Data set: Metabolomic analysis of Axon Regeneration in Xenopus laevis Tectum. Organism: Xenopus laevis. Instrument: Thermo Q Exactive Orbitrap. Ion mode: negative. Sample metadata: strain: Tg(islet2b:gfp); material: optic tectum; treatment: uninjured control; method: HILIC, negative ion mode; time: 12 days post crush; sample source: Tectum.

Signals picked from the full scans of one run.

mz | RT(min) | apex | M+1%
118.0037 | 1.11 | 3.8e4 | -
168.9888 | 1.11 | 3.8e4 | -
300.0970 | 1.11 | 3.7e4 | -
260.1408 | 1.11 | 3.4e4 | 12
190.0037 | 1.11 | 3.2e4 | -
314.1128 | 1.11 | 3.0e4 | -
232.1091 | 1.11 | 2.9e4 | -
256.0498 | 1.11 | 2.9e4 | -
82.9529 | 1.11 | 2.8e4 | -
344.9794 | 1.11 | 2.7e4 | -
383.1576 | 1.11 | 2.7e4 | -
246.1250 | 1.11 | 2.6e4 | -
250.1118 | 1.11 | 2.6e4 | -
222.0802 | 1.11 | 2.6e4 | -
180.9726 | 1.11 | 2.4e4 | -
194.9883 | 1.11 | 2.3e4 | -
128.9586 | 1.11 | 2.3e4 | -
264.1357 | 1.11 | 2.1e4 | -
260.0991 | 1.11 | 2.0e4 | -
156.0558 | 1.11 | 2.0e4 | -
484.2645 | 1.11 | 1.9e4 | 34
177.8649 | 1.11 | 1.8e4 | -
236.0960 | 1.11 | 1.7e4 | -
180.8116 | 1.11 | 1.6e4 | -
253.7729 | 1.11 | 1.6e4 | -
185.8652 | 1.11 | 1.6e4 | -
472.0390 | 1.11 | 1.5e4 | -
259.0013 | 1.11 | 1.5e4 | -
231.0710 | 1.11 | 1.4e4 | -
224.8267 | 1.11 | 1.4e4 | -
255.7708 | 1.11 | 1.4e4 | -
107.9928 | 1.11 | 1.4e4 | -
219.0905 | 1.11 | 1.3e4 | -
228.9940 | 1.11 | 1.3e4 | -
321.1031 | 1.11 | 1.3e4 | -
84.9500 | 1.11 | 1.3e4 | -
258.9162 | 1.11 | 1.2e4 | -
92.9269 | 1.11 | 1.2e4 | -
144.8927 | 1.11 | 1.1e4 | -
277.1308 | 1.11 | 1.0e4 | -
